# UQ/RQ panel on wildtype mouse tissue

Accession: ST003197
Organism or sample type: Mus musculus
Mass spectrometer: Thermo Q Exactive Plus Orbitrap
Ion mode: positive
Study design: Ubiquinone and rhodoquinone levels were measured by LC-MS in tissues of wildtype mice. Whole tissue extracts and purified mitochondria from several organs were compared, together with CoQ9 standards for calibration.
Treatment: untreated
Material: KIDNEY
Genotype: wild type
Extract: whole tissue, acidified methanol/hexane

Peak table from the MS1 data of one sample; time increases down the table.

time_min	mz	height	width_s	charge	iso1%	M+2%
5.15	830.687	2.6e4	9	-	-	-
5.15	787.648	2.3e4	5	-	-	-
5.15	767.524	2.2e4	12	-	-	-
5.15	953.757	2.0e4	4	-	-	-
5.15	957.774	1.9e4	4	-	-	-
5.15	772.644	1.7e4	3	-	-	-
5.16	876.734	4.8e4	5	-	-	-
5.16	789.524	2.1e4	34	-	-	-
5.16	776.571	2.1e4	12	-	-	-
5.16	686.547	1.9e4	4	-	-	-
5.16	778.665	1.9e4	3	-	-	-
5.16	810.550	1.8e4	7	-	-	-
5.17	928.761	6.1e4	10	1	75	-
5.17	688.544	5.6e4	4	-	-	-
5.17	710.626	5.3e4	6	1	56	-
5.17	856.679	3.6e4	6	-	-	-
5.17	748.544	2.2e4	11	-	-	-
5.17	715.574	2.1e4	5	-	-	-
5.17	964.806	2.0e4	7	-	-	-
5.17	942.240	1.7e4	6	-	-	-
5.18	813.665	4.4e4	9	-	-	-
5.18	738.513	3.9e4	8	-	-	-
5.18	927.734	3.5e4	3	-	-	-
5.18	997.725	3.3e4	2	1	58	-
5.18	946.741	2.9e4	6	-	-	-
5.18	850.730	2.8e4	4	-	-	-
5.18	959.727	1.8e4	6	-	-	-
5.19	656.591	4.6e4	3	1	48	-
5.19	808.709	4.2e4	14	1	53	-
5.19	793.584	4.2e4	14	-	-	-
5.19	970.753	3.1e4	10	-	-	-
5.19	956.793	2.7e4	7	-	-	-
5.20	837.756	4.8e4	6	-	-	-
5.20	971.758	3.4e4	3	-	-	-
5.20	954.780	2.6e4	5	-	-	-
5.20	905.640	2.3e4	5	-	-	-
5.21	934.803	3.1e4	7	-	-	-
5.21	926.764	2.5e4	8	-	-	-
5.21	811.714	1.8e4	14	-	-	-
5.22	962.782	2.4e4	4	-	-	-
5.23	799.648	3.8e4	6	-	-	-
5.23	794.702	3.5e4	4	-	-	-
5.23	795.706	2.9e4	6	-	-	-
5.23	833.606	1.9e4	4	-	-	-
5.24	906.788	6.8e4	25	-	-	-
5.24	850.745	4.8e4	5	-	-	-
5.24	877.751	3.9e4	5	-	-	-
5.24	768.683	2.5e4	4	-	-	-
5.24	769.682	2.4e4	6	-	-	-
5.24	956.784	2.4e4	9	-	-	-
5.24	682.488	2.1e4	29	-	-	-
5.25	876.766	6.4e4	7	-	-	-
5.25	644.623	5.4e4	6	1	47	28
5.25	872.748	4.2e4	6	-	-	-
5.25	927.713	3.8e4	2	-	-	-
5.25	812.684	3.8e4	9	-	-	-
5.25	899.770	3.0e4	7	-	-	-
5.25	611.618	2.7e4	10	-	-	-
5.25	773.630	2.7e4	5	-	-	-
5.25	624.633	2.5e4	6	-	-	-
5.25	777.575	1.8e4	10	-	-	-
5.25	731.490	1.8e4	5	-	-	-
5.26	964.693	3.9e4	5	-	-	-
5.26	662.644	3.8e4	7	1	47	29
5.26	851.735	2.3e4	14	-	-	-
5.26	972.787	2.0e4	4	-	-	-
5.26	678.678	1.9e4	15	-	-	-
5.27	900.780	3.9e4	9	1	64	-
5.27	848.760	3.4e4	10	-	-	-
5.27	788.500	3.4e4	10	-	-	-
5.27	658.612	2.1e4	7	-	-	-
5.28	655.600	1.9e4	7	-	-	-
5.28	768.669	1.7e4	2	-	-	-
5.29	874.765	5.3e4	9	-	-	-
5.29	951.688	3.5e4	6	-	-	-
5.29	723.509	2.6e4	24	-	-	-
5.29	806.560	2.5e4	17	-	-	-
5.29	939.288	2.2e4	4	1	87	64
5.29	938.285	2.2e4	4	-	-	-
5.29	661.498	2.2e4	4	-	-	-
5.29	816.711	2.0e4	2	-	-	-
5.29	719.545	1.8e4	34	1	67	-
5.30	788.681	5.8e4	4	1	43	22
5.30	925.687	4.8e4	5	-	-	-
5.30	809.587	3.4e4	5	-	-	-
5.30	995.805	2.9e4	4	-	-	-
5.30	776.569	2.9e4	31	-	-	-
5.30	822.741	2.5e4	9	-	-	-
5.30	819.626	2.4e4	7	-	-	-
5.30	600.607	2.1e4	29	-	-	-
5.30	604.607	2.0e4	9	-	-	-
5.30	784.580	2.0e4	4	-	-	-
5.30	959.715	1.9e4	8	-	-	-
5.30	760.575	1.7e4	4	-	-	-
5.31	848.750	5.3e4	6	1	43	-
5.31	814.699	5.2e4	7	1	75	-
5.31	839.751	5.0e4	6	-	-	-
5.31	873.762	4.3e4	6	-	-	-
5.31	964.819	2.9e4	7	-	-	-
5.31	680.659	2.1e4	4	-	-	-
5.31	753.522	1.7e4	6	-	-	-
5.32	829.738	5.9e4	14	1	62	-
5.32	847.754	4.3e4	9	-	-	-
5.32	762.668	4.1e4	6	1	48	-
5.33	875.767	3.4e4	9	-	-	-
5.33	783.571	2.9e4	6	-	-	-
5.33	764.683	2.3e4	8	-	-	-
5.33	773.445	2.0e4	42	-	-	-
5.33	784.589	2.0e4	5	-	-	-
5.33	790.543	1.7e4	6	-	-	-
5.34	736.650	6.7e4	6	1	52	-
5.34	689.199	6.1e4	5	1	29	-
5.34	757.574	4.5e4	5	-	-	-
5.34	859.694	4.2e4	6	-	-	-
5.34	741.597	3.9e4	6	1	53	-
5.34	858.724	3.6e4	7	-	-	-
5.34	807.558	1.7e4	4	-	-	-
5.35	873.770	5.1e4	10	-	-	-
5.35	732.565	4.2e4	12	-	-	-
5.35	758.572	3.9e4	8	1	60	-
5.35	760.587	2.2e4	34	-	-	-
5.35	775.566	1.9e4	11	-	-	-
5.35	837.627	1.8e4	4	-	-	-
5.35	785.593	1.7e4	7	-	-	-
5.36	731.572	5.6e4	6	-	-	-
5.36	715.586	4.7e4	4	-	-	-
5.36	806.700	3.7e4	5	1	54	-
5.36	741.607	3.6e4	6	-	-	-
5.36	832.711	3.4e4	6	1	49	-
5.36	796.647	2.7e4	4	-	-	-
5.36	761.588	2.3e4	5	-	-	-
5.36	751.526	2.1e4	18	-	-	-
5.37	716.564	3.6e4	7	-	-	-
5.37	845.695	3.5e4	4	-	-	-
5.37	621.433	3.2e4	10	-	-	-
5.37	817.704	3.1e4	9	1	58	-
5.37	934.707	3.1e4	15	-	-	-
5.37	953.703	2.7e4	9	-	-	-
5.37	811.634	2.6e4	4	-	-	-
5.37	835.741	2.3e4	4	-	-	-
5.37	739.511	2.0e4	12	1	43	-
5.38	908.671	5.8e4	9	-	-	-
5.38	931.798	4.3e4	10	-	-	-
5.38	947.727	3.6e4	5	-	-	-
5.38	958.820	3.1e4	15	-	-	-
5.38	617.498	2.1e4	9	-	-	-
5.38	846.648	1.8e4	11	-	-	-
5.38	812.732	1.7e4	4	-	-	-
5.39	963.677	4.0e4	3	-	-	-
5.39	614.488	3.5e4	192	-	-	-
5.40	932.803	6.8e4	21	-	-	-
5.40	951.697	3.6e4	11	-	-	-
5.40	859.702	2.9e4	3	-	-	-
5.40	788.518	2.9e4	36	-	-	-
5.40	956.799	2.1e4	13	-	-	-
5.40	810.553	2.0e4	14	-	-	-
5.40	658.635	2.0e4	6	-	-	-
5.41	666.696	3.7e4	10	-	-	-
5.41	623.504	1.7e4	9	-	-	-
5.42	994.794	4.6e4	5	1	81	-
5.42	926.707	3.3e4	6	1	75	-
5.42	828.706	1.8e4	15	-	-	-
5.43	837.751	6.3e4	6	-	-	-
5.43	752.532	4.6e4	10	-	-	-
5.43	738.512	4.2e4	11	-	-	-
5.43	753.559	3.1e4	8	-	-	-
5.43	874.777	2.9e4	8	-	-	-
5.43	608.639	2.7e4	3	1	29	-
5.44	751.533	2.4e4	17	-	-	-
5.45	824.595	4.6e4	4	1	62	-
5.45	722.484	4.4e4	4	-	-	-
5.45	600.467	4.1e4	30	-	-	-
5.45	744.547	2.4e4	6	1	60	87
5.45	661.501	2.3e4	34	-	-	-
5.45	981.655	2.2e4	6	-	-	-
5.45	815.687	2.2e4	3	-	-	-
5.45	743.542	2.0e4	6	-	-	-
5.45	790.555	1.9e4	13	-	-	-
5.45	816.679	1.8e4	5	-	-	-
5.46	854.734	3.0e4	9	-	-	-
5.46	948.777	2.0e4	6	-	-	-
5.46	977.720	2.0e4	18	-	-	-
5.46	696.658	1.7e4	9	1	55	-
5.47	685.417	5.8e4	4	-	-	-
5.47	737.548	5.2e4	61	-	-	-
5.47	859.686	3.3e4	7	-	-	-
5.47	839.747	2.3e4	4	-	-	-
5.47	748.547	2.2e4	12	-	-	-
5.47	784.578	1.9e4	6	-	-	-
5.48	740.605	3.7e4	4	1	74	-
5.48	928.770	3.1e4	4	-	-	-
5.48	754.561	1.8e4	10	-	-	-
5.49	878.762	6.6e4	6	-	-	-
5.49	972.790	4.0e4	6	-	-	-
5.49	880.755	3.8e4	6	-	-	-
5.49	861.614	2.8e4	9	-	-	-
5.49	647.511	2.6e4	2	-	-	-
5.50	880.768	3.2e4	17	-	-	-
5.50	852.754	2.5e4	10	-	-	-
5.50	686.435	2.1e4	4	-	-	-
5.50	934.824	2.1e4	7	-	-	-
5.53	908.713	2.8e4	10	-	-	-
5.53	645.499	2.4e4	49	-	-	-
5.54	738.505	3.5e4	8	-	-	-
5.54	953.698	2.6e4	6	-	-	-
5.54	903.799	2.1e4	4	-	-	-
5.54	673.521	1.8e4	19	-	-	-
5.55	907.723	5.1e4	4	-	-	-
5.55	876.788	4.1e4	10	-	-	-
5.55	853.748	2.1e4	6	-	-	-
5.55	730.432	1.8e4	7	-	-	-
5.56	840.679	3.7e4	2	-	-	-
5.56	717.433	2.7e4	5	1	69	-
5.56	824.090	1.9e4	4	1	72	-
5.57	821.666	5.8e4	4	-	-	-
5.57	838.629	3.8e4	7	-	-	-
5.57	839.645	3.6e4	4	-	-	-
5.57	877.751	3.6e4	10	-	-	-
5.57	953.713	2.5e4	7	-	-	-
5.57	856.724	2.0e4	10	-	-	-
5.57	716.434	1.8e4	7	-	-	-
5.58	821.661	5.5e4	7	-	-	-
5.58	931.650	2.9e4	15	-	-	-
5.58	704.520	1.9e4	30	-	-	-
5.58	643.522	1.8e4	9	-	-	-
5.59	790.698	4.4e4	7	1	53	-
5.59	658.511	3.0e4	212	-	-	-
5.60	943.713	4.9e4	9	-	-	-
5.60	975.739	4.6e4	10	1	71	-
5.60	837.619	4.4e4	6	-	-	-
5.60	957.663	4.3e4	7	1	64	60
5.60	785.599	3.7e4	9	-	-	-
5.60	811.619	3.4e4	6	-	-	-
5.60	884.677	3.2e4	5	-	-	-
5.60	786.616	2.4e4	9	-	-	-
5.60	638.649	2.1e4	10	-	-	-
5.60	767.529	1.9e4	21	-	-	-
5.61	865.657	6.7e4	8	-	-	-
5.61	764.678	4.3e4	5	1	41	-
5.61	610.629	4.2e4	7	-	-	-
5.61	969.737	2.7e4	4	-	-	-
5.61	934.686	2.6e4	10	-	-	-
5.61	769.654	2.3e4	4	-	-	-
5.61	992.715	2.0e4	3	-	-	-
5.62	970.790	6.5e4	7	1	70	-
5.62	964.785	2.1e4	12	-	-	-
5.62	851.744	2.1e4	12	-	-	-
5.63	839.664	5.4e4	6	-	-	-
5.63	849.780	2.1e4	6	-	-	-
5.64	860.738	4.4e4	7	1	57	-
5.64	808.586	4.1e4	9	1	63	45
5.64	621.435	3.1e4	8	1	35	-
5.64	850.760	3.0e4	10	-	-	-
5.64	753.524	1.9e4	6	-	-	-
5.64	774.581	1.8e4	14	-	-	-
5.64	739.514	1.8e4	14	-	-	-
5.64	788.626	1.8e4	14	-	-	-
5.65	834.724	6.5e4	6	1	56	-
5.65	883.765	3.6e4	3	-	-	-
5.65	906.780	3.5e4	9	-	-	-
5.65	806.568	3.1e4	39	-	-	-
5.66	940.763	4.9e4	9	-	-	-
5.66	927.710	4.3e4	9	-	-	-
5.66	857.771	4.2e4	15	-	-	-
5.66	840.763	3.8e4	9	1	52	-
5.66	905.651	2.1e4	11	-	-	-
5.67	953.727	3.5e4	7	-	-	-
5.67	848.656	2.8e4	5	-	-	-
5.67	664.646	2.2e4	7	-	-	-
5.67	903.765	2.1e4	8	-	-	-
5.67	646.643	1.8e4	10	1	51	-
5.68	942.827	5.1e4	6	-	-	-
5.68	936.710	4.3e4	14	-	-	-
5.68	932.813	3.9e4	9	-	-	-
5.68	760.595	2.1e4	11	-	-	-
5.68	611.632	1.9e4	10	-	-	-
5.69	938.743	6.6e4	23	-	-	-
5.69	902.788	2.6e4	3	-	-	-
5.69	788.649	2.3e4	13	-	-	-
5.70	738.515	4.0e4	9	-	-	-
5.71	796.668	3.7e4	6	1	69	-
5.71	977.749	2.9e4	7	-	-	-
5.72	972.809	6.8e4	5	1	78	37
5.72	993.718	2.9e4	15	1	79	-
5.72	788.496	2.7e4	8	-	-	-
5.72	950.812	2.1e4	10	-	-	-
5.72	790.539	1.7e4	4	-	-	-
5.73	847.688	2.9e4	3	-	-	-
5.73	884.693	2.6e4	6	-	-	-
5.73	960.849	1.9e4	6	-	-	-
5.73	807.574	1.8e4	29	-	-	-
5.74	617.521	2.5e4	7	-	-	-
5.74	904.686	1.8e4	5	-	-	-
5.74	838.611	1.8e4	3	-	-	-
5.74	881.651	1.8e4	7	-	-	-
5.75	882.773	4.2e4	7	-	-	-
5.75	883.760	3.2e4	4	-	-	-
5.75	933.678	2.6e4	7	-	-	-
5.75	905.636	1.8e4	7	-	-	-
5.75	774.568	1.7e4	4	-	-	-
5.77	764.525	4.1e4	84	-	-	-
5.77	746.558	1.8e4	11	-	-	-
5.78	685.413	5.7e4	5	-	-	-
5.78	856.748	5.6e4	6	-	-	-
5.78	610.628	4.4e4	7	-	-	-
5.78	877.663	3.1e4	6	-	-	-
5.78	861.708	2.9e4	6	-	-	-
5.78	838.770	2.3e4	12	-	-	-
5.78	665.585	2.1e4	7	1	47	-
5.78	611.616	2.0e4	36	-	-	-
5.78	851.651	2.0e4	5	-	-	-
5.78	831.733	1.8e4	6	-	-	-
5.79	830.743	2.2e4	7	-	-	-
5.79	649.426	1.8e4	13	-	-	-
5.79	774.581	1.8e4	7	-	-	-
5.80	886.713	5.6e4	14	-	-	-
5.80	919.709	5.2e4	4	-	-	-
5.80	970.710	4.2e4	4	-	-	-
5.80	738.506	4.1e4	30	1	48	-
5.80	932.829	3.7e4	3	-	-	-
5.80	642.514	3.1e4	56	-	-	-
5.80	723.509	2.7e4	168	-	-	-
5.80	628.605	2.1e4	25	-	-	-
5.81	685.399	6.5e4	36	-	-	-
5.81	935.717	4.0e4	5	1	61	-
5.81	765.524	2.8e4	39	-	-	-
5.81	647.508	2.4e4	4	-	-	-
5.82	974.824	2.6e4	7	-	-	-
5.82	623.504	1.8e4	10	-	-	-
5.83	906.808	4.1e4	12	-	-	-
5.83	636.670	2.9e4	5	1	63	76
5.83	713.440	2.1e4	17	-	-	-
5.83	796.521	2.1e4	5	-	-	-
5.83	791.544	1.9e4	7	-	-	-
5.84	909.732	6.1e4	5	1	64	-
5.84	983.679	4.3e4	10	1	63	64
5.85	928.733	5.5e4	7	-	-	-
5.85	669.419	2.6e4	10	1	35	-
5.85	621.630	2.5e4	11	-	-	-
5.85	810.551	2.2e4	17	-	-	-
5.85	767.532	1.9e4	18	-	-	-
5.85	794.619	1.8e4	6	-	-	-
5.85	965.703	1.8e4	4	-	-	-
5.86	955.714	2.5e4	6	-	-	-
5.86	905.787	2.1e4	4	-	-	-
5.86	977.760	1.9e4	7	-	-	-
5.86	773.555	1.8e4	7	-	-	-
5.87	776.574	2.4e4	39	-	-	-
5.87	956.699	2.0e4	4	-	-	-
5.89	880.769	4.0e4	10	-	-	-
5.89	961.681	4.0e4	11	-	-	-
5.89	773.545	1.9e4	28	-	-	-
5.89	862.680	1.8e4	4	-	-	-
5.90	825.694	2.2e4	7	-	-	-
5.90	748.556	1.7e4	6	-	-	-
5.91	916.809	3.6e4	10	-	-	-
5.91	847.764	2.4e4	7	-	-	-
5.91	678.678	2.3e4	10	1	60	-
5.91	674.421	2.1e4	7	-	-	-
5.92	879.759	6.2e4	6	-	-	-
5.92	909.700	6.1e4	4	1	71	-
5.92	883.698	4.0e4	4	-	-	-
5.92	600.492	3.9e4	4	-	-	-
5.92	791.553	2.3e4	33	-	-	-
5.92	758.577	2.2e4	26	-	-	-
5.92	827.729	1.9e4	2	-	-	-
5.92	645.505	1.8e4	22	-	-	-
5.94	796.669	3.5e4	9	-	-	-
5.94	633.642	2.5e4	22	-	-	-
5.95	890.794	5.1e4	11	-	-	-
5.95	660.668	2.7e4	9	1	59	-
5.95	748.549	2.2e4	54	-	-	-
5.95	753.520	2.0e4	10	-	-	-
5.96	797.669	6.0e4	7	1	59	-
5.96	792.717	5.4e4	6	1	60	-
5.96	688.525	3.7e4	270	-	-	-
5.96	936.698	3.5e4	15	-	-	-
5.96	908.674	3.0e4	7	-	-	-
5.96	649.431	2.8e4	15	-	-	-
5.96	605.415	2.2e4	29	-	-	-
5.96	746.561	1.9e4	14	-	-	-
5.98	814.652	3.8e4	6	1	54	37
5.99	933.671	6.7e4	12	-	-	-
5.99	883.680	5.1e4	8	-	-	-
5.99	853.738	4.8e4	11	1	60	-
5.99	885.692	4.6e4	6	1	62	-
5.99	934.662	4.2e4	7	-	-	-
5.99	864.781	3.5e4	11	-	-	-
5.99	600.469	3.4e4	18	-	-	-
5.99	788.642	2.9e4	8	-	-	-
5.99	669.421	2.7e4	11	-	-	-
5.99	931.687	2.3e4	7	-	-	-
5.99	843.693	2.0e4	6	-	-	-
5.99	702.415	2.0e4	23	-	-	-
5.99	661.498	1.9e4	9	1	54	-
5.99	827.712	1.9e4	2	-	-	-
5.99	952.806	1.9e4	4	-	-	-
6.00	915.718	5.3e4	25	-	-	-
6.00	910.695	3.7e4	4	-	-	-
6.00	779.152	3.7e4	6	1	58	75
